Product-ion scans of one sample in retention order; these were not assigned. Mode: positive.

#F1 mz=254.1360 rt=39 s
[
moz 57.9079, relInt 27
moz 61.0289, relInt 27
moz 68.8789, relInt 29
moz 81.0338, relInt 74
moz 85.0286, relInt 75
moz 91.0392, relInt 56
moz 97.0285, relInt 61
moz 111.0441, relInt 38
moz 115.0386, relInt 31
moz 127.0390, relInt 100
moz 143.8171, relInt 28
moz 145.0495, relInt 58
moz 148.1124, relInt 30
moz 163.0603, relInt 56
moz 176.0704, relInt 38
moz 188.0708, relInt 56
moz 191.8640, relInt 29
moz 195.0631, relInt 91
moz 197.1176, relInt 46
moz 212.2625, relInt 27
moz 236.0919, relInt 51
]

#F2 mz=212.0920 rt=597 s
[
moz 57.0340, relInt 26
moz 64.9625, relInt 30
moz 67.0546, relInt 36
moz 69.0340, relInt 29
moz 75.9430, relInt 36
moz 79.0546, relInt 30
moz 81.0703, relInt 65
moz 83.0494, relInt 50
moz 83.0858, relInt 34
moz 88.0758, relInt 95
moz 100.0759, relInt 32
moz 111.0442, relInt 81
moz 130.0654, relInt 58
moz 133.0859, relInt 29
moz 134.0600, relInt 61
moz 148.0761, relInt 37
moz 149.0711, relInt 66
moz 166.0856, relInt 35
moz 184.0869, relInt 40
moz 185.0709, relInt 96
moz 194.0814, relInt 100
moz 194.1177, relInt 43
moz 195.0768, relInt 58
moz 206.8705, relInt 36
moz 212.0918, relInt 88
]

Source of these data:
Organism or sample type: Homo sapiens
Acquired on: Q Exactive
Study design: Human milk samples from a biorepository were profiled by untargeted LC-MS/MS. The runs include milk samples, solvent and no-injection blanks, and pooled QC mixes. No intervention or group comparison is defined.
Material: human milk
Keywords: Human milk, Breastmilk
